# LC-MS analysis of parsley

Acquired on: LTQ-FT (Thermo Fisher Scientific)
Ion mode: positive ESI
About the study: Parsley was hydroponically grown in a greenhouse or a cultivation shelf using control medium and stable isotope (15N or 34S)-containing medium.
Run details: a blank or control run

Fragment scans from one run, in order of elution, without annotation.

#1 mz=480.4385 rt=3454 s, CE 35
169.000;30
177.156;34
182.942;65
241.067;56
294.248;38
309.237;35
323.228;29
325.207;38
334.311;73
376.129;41
393.222;34
411.447;28
419.727;59
421.175;30
423.083;49
435.242;34
436.657;53
442.181;39
445.006;41
461.950;70
462.692;62
463.315;100

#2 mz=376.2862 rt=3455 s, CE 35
124.941;10
153.042;6
155.092;14
156.839;11
169.000;22
193.070;6
214.090;6
224.173;7
279.163;7
289.225;7
292.680;6
295.340;8
313.224;12
317.327;8
327.221;12
330.929;14
335.213;14
340.000;15
341.037;47
345.099;21
358.406;100
359.217;61

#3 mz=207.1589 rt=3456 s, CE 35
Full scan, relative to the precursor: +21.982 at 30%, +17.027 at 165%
88.964;22
100.921;2
119.062;2
133.012;49
145.078;31
151.024;100
165.030;2
179.059;2
189.030;5

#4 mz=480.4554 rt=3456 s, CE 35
148.884;21
193.211;10
266.078;9
274.138;9
281.925;26
325.163;12
332.237;14
335.349;9
337.333;22
393.428;35
405.147;17
405.881;28
420.424;28
421.295;16
426.219;12
429.948;9
444.159;40
445.082;12
459.422;14
461.988;100
462.909;46
463.751;16

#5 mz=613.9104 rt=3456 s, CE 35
193.179;17
228.781;17
245.285;17
270.737;39
283.178;21
327.355;29
353.203;25
357.210;33
359.302;37
378.446;41
514.471;31
528.231;18
553.691;36
554.793;17
555.839;15
568.200;35
577.279;16
581.210;25
592.440;36
595.020;58
596.336;100
608.088;28

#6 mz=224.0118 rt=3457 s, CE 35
152.038;2
153.084;4
165.098;2
182.979;100
205.120;2
207.011;73
207.984;32
208.959;2

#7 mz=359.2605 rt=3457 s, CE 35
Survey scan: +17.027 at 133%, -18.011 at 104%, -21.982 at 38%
134.929;5
209.115;2
211.040;4
227.169;3
247.311;2
271.193;9
278.149;2
282.985;5
284.238;4
285.221;8
285.911;2
301.325;3
313.057;19
323.272;13
324.257;3
341.227;100
342.260;10
349.665;3
352.782;2
357.147;2

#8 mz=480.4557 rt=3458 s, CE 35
155.045;19
193.989;11
233.130;13
243.726;12
272.275;22
311.250;16
338.320;10
342.269;15
350.346;25
379.184;11
383.072;10
393.201;31
399.315;12
402.238;11
404.775;10
419.179;19
421.335;35
424.812;12
434.051;27
460.503;17
462.522;100
463.335;45

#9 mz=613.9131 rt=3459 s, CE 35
269.986;23
277.025;30
334.185;40
339.175;60
350.761;44
360.186;15
371.420;48
381.338;22
426.163;65
463.055;26
465.305;53
481.316;30
483.266;21
539.243;59
546.911;66
555.198;19
560.467;22
570.190;100
583.257;41
590.703;78
595.499;54
596.294;27

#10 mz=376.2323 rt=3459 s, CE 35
139.059;12
141.148;17
169.075;7
173.115;21
185.131;11
191.085;9
193.056;12
205.103;9
226.967;11
228.120;8
237.280;14
287.286;9
293.185;15
294.774;12
301.133;21
313.262;33
330.203;18
340.246;25
341.030;65
345.271;48
358.149;90
359.027;100

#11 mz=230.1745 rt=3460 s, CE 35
212.126;100

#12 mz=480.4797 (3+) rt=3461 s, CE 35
167.102;16
171.130;14
223.316;13
229.099;19
237.489;13
342.162;19
349.495;16
367.697;12
379.995;26
381.436;31
386.982;38
393.497;32
421.504;39
423.384;52
428.914;13
439.192;22
444.627;67
445.442;45
459.066;25
462.195;100
463.460;39
464.423;12

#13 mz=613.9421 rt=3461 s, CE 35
223.108;26
270.207;36
270.832;29
277.037;15
311.329;27
365.378;27
389.460;22
425.459;17
463.072;14
465.014;31
481.465;53
483.278;25
521.017;29
545.587;23
551.328;24
553.127;28
554.520;24
567.759;23
568.770;41
578.261;20
595.164;100
596.795;94

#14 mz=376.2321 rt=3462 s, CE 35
121.130;6
129.850;5
148.942;6
157.132;17
158.103;5
184.971;11
214.826;5
225.055;5
254.813;8
267.124;12
293.015;10
296.097;7
299.159;10
313.177;26
325.381;7
327.085;16
334.677;11
335.354;7
341.136;55
344.984;13
358.098;100
359.176;78

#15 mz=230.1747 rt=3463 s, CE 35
212.149;100

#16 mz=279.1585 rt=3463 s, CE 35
95.009;8
133.176;7
145.173;8
148.995;35
166.962;14
177.162;7
191.047;10
192.991;14
197.005;7
201.111;20
203.241;8
204.899;100
207.075;10
209.053;10
217.103;7
221.070;44
222.969;6
233.160;23
235.085;20
237.201;11
261.202;63
262.958;10

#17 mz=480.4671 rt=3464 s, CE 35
184.883;15
217.266;21
325.277;21
336.950;34
351.306;14
392.210;17
393.073;17
403.061;13
407.265;26
420.153;25
421.511;15
422.191;30
426.390;19
430.809;20
434.412;39
435.232;43
438.839;57
453.287;12
459.503;44
462.064;100
463.168;88
471.699;31

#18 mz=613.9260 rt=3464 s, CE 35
236.005;21
288.119;26
356.310;29
363.437;50
365.242;29
384.803;33
399.697;34
407.354;31
409.493;39
416.286;23
423.945;27
431.688;27
455.892;28
479.475;48
493.416;45
525.532;53
541.309;33
556.513;58
571.207;22
582.885;100
595.486;72
597.442;23

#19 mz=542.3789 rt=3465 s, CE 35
341.221;20
355.250;100
370.411;3
441.339;2
497.782;4
506.463;2
524.309;11
532.810;2
533.467;3

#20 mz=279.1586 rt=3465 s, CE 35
109.061;3
148.984;33
155.049;4
165.066;4
166.899;8
177.154;3
181.049;7
191.143;12
193.007;19
200.944;7
203.138;13
204.848;100
217.069;4
220.983;21
233.268;22
234.918;20
237.208;9
243.261;10
251.041;3
252.899;3
261.093;54
263.087;22

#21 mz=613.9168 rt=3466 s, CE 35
260.179;24
295.242;39
305.168;21
308.232;37
395.287;45
396.375;15
399.332;41
407.155;46
409.106;42
413.258;11
479.442;31
481.291;71
509.448;35
513.557;16
523.290;21
525.465;100
528.249;17
547.312;72
566.282;44
595.147;92
596.247;81
605.471;39

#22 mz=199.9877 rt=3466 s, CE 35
69.053;4
69.989;3
73.970;2
83.022;4
96.937;3
98.119;2
158.915;100
182.106;7
183.063;3

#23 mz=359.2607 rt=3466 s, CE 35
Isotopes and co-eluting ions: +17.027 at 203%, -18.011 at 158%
125.069;2
187.184;2
206.955;2
219.254;6
251.184;6
259.157;7
262.065;3
269.101;6
270.971;6
275.945;12
296.148;2
313.074;5
316.152;3
317.153;5
323.209;14
323.886;3
331.760;3
340.675;18
341.324;100
342.147;5

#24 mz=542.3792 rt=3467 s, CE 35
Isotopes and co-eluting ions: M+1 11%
341.321;27
355.340;100
369.319;3
398.057;4
419.122;3
444.089;2
480.398;2
524.204;4

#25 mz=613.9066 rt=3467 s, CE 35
196.205;38
210.233;44
240.943;35
281.211;30
323.232;68
331.070;32
353.404;34
354.810;84
448.365;46
479.408;32
483.322;90
513.461;62
539.001;58
558.142;38
567.270;82
568.150;45
569.423;86
572.733;100
579.574;51
585.979;51
595.318;49
604.406;72

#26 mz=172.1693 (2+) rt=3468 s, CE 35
59.887;3
72.921;3
87.919;15
88.987;46
90.062;19
94.963;4
97.607;6
109.002;3
110.242;3
111.967;6
112.831;3
115.898;51
126.062;7
130.264;49
130.985;100
136.030;9
144.191;5
151.594;17
154.021;37
155.078;55
159.356;5
160.272;22

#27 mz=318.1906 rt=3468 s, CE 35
99.087;14
109.074;16
112.996;11
115.053;10
123.134;7
136.996;9
157.017;17
164.986;6
168.989;9
193.855;4
242.180;8
242.791;9
255.016;22
258.134;4
269.224;13
272.047;15
273.060;12
276.962;12
282.987;27
300.200;56
300.984;100
305.901;5

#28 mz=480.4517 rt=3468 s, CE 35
223.149;12
235.033;17
251.137;11
257.231;14
260.171;16
281.306;19
289.107;10
303.887;13
307.147;10
337.202;22
371.326;12
381.884;16
416.967;37
421.025;22
423.383;23
438.844;25
443.693;12
445.120;45
447.112;11
461.767;93
462.698;100
463.551;9

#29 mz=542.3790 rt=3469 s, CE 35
337.319;6
341.246;43
355.321;100
369.066;3
498.323;4
524.034;3
524.856;5

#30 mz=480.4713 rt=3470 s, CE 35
155.181;11
210.865;17
338.332;17
364.769;9
376.130;13
382.015;10
384.943;9
390.337;12
407.327;10
411.064;16
416.715;46
420.296;11
423.075;20
425.182;25
434.270;14
436.279;19
444.135;30
445.263;18
461.723;55
462.546;100
463.268;81
478.782;12
